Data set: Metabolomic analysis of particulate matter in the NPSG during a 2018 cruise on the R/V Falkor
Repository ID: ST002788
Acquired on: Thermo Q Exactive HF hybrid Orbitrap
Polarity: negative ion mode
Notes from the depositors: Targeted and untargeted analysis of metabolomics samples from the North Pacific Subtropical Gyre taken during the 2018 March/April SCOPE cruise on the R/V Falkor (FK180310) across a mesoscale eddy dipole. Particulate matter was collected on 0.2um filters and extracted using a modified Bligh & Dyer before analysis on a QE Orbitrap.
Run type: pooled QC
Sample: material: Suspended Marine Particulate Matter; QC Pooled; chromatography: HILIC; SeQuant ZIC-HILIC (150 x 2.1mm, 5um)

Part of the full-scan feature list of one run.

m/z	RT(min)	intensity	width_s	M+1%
171.102	18.10	1.2e5	36	-
95.024	18.12	6.6e5	6	-
107.024	18.12	5.8e5	20	-
124.051	18.12	4.6e5	20	-
108.019	18.12	4.5e5	9	-
111.019	18.12	2.9e5	11	-
113.035	18.12	1.9e5	13	-
94.004	18.12	1.7e5	7	-
127.050	18.12	1.4e5	10	-
61.009	18.13	1.6e5	42	-
60.967	18.17	4.1e5	15	-
61.008	18.17	1.6e5	30	-
142.962	18.17	1.4e5	34	-
97.065	18.17	1.2e5	26	-
284.268	18.17	1.2e5	9	-
94.992	18.17	1.1e5	9	-
174.974	18.17	1.1e5	15	-
93.008	18.18	4.1e5	7	-
161.046	18.18	2.6e5	10	-
83.993	18.18	1.5e5	36	-
133.059	18.18	1.5e5	20	-
158.035	18.18	1.0e5	7	-
60.957	18.20	2.2e5	14	-
227.450	18.21	1.9e5	31	-
175.062	18.24	4.3e5	14	-
134.071	18.24	2.0e5	20	-
150.030	18.24	1.6e5	22	-
134.960	18.26	1.0e5	44	-
61.002	18.27	6.3e5	10	-
60.870	18.27	5.3e5	12	-
60.967	18.27	5.1e5	4	-
61.017	18.27	5.0e5	4	-
100.039	18.29	1.3e5	25	-
213.150	18.30	1.2e5	10	-
187.098	18.30	9.5e4	9	-
139.051	18.32	2.6e5	6	-
187.062	18.33	2.8e5	36	-
214.934	18.33	1.1e5	15	-
97.040	18.35	2.6e5	15	-
190.073	18.35	2.3e5	10	-
140.046	18.35	1.8e5	47	-
179.057	18.35	1.3e5	16	-
128.034	18.35	1.3e5	17	-
191.093	18.35	1.2e5	10	-
110.024	18.35	1.0e5	26	-
243.124	18.35	9.9e4	8	-
60.967	18.38	5.8e5	7	-
61.017	18.38	5.4e5	7	-
71.013	18.38	1.1e5	9	-
61.002	18.42	6.4e5	4	-
171.139	18.42	1.2e5	20	-
135.031	18.42	1.1e5	4	-
256.237	18.44	1.3e5	37	-
61.037	18.44	1.2e5	7	-
174.941	18.45	9.5e4	6	-
125.035	18.47	3.6e5	7	-
227.450	18.47	1.5e5	5	-
60.975	18.47	1.5e5	22	-
100.039	18.47	1.4e5	35	-
151.051	18.47	1.3e5	6	-
158.008	18.47	1.2e5	78	-
87.019	18.47	9.8e4	10	-
138.030	18.48	1.2e5	10	-
227.444	18.51	1.6e5	13	-
122.035	18.53	7.1e5	9	-
159.067	18.53	5.9e5	4	-
189.078	18.53	3.5e5	10	-
149.046	18.53	3.3e5	5	-
90.009	18.53	3.2e5	15	-
83.993	18.53	1.6e5	46	-
108.039	18.53	1.3e5	9	-
228.089	18.53	1.2e5	9	-
191.057	18.53	1.2e5	9	-
150.030	18.53	1.1e5	9	-
203.093	18.53	1.1e5	11	-
193.073	18.53	1.1e5	13	-
104.024	18.53	1.0e5	7	-
60.974	18.56	1.6e5	51	-
139.050	18.58	1.1e5	8	-
188.057	18.58	1.1e5	10	-
156.000	18.59	1.3e5	26	-
61.009	18.61	1.3e5	28	-
61.037	18.62	1.3e5	6	-
60.870	18.64	6.7e5	12	-
134.960	18.64	1.6e5	33	-
227.450	18.64	1.3e5	9	-
61.027	18.67	2.1e5	8	-
191.057	18.68	1.3e5	13	-
348.870	18.68	1.2e5	11	-
158.035	18.68	1.1e5	6	-
61.027	18.70	2.5e5	43	-
128.034	18.70	1.1e5	22	-
188.057	18.70	1.1e5	14	-
158.046	18.70	1.0e5	8	-
134.981	18.73	6.6e5	65	-
99.019	18.73	3.4e5	17	-
69.008	18.73	2.3e5	9	-
166.062	18.73	2.1e5	48	-
76.987	18.73	1.3e5	13	-
139.051	18.73	1.3e5	16	-
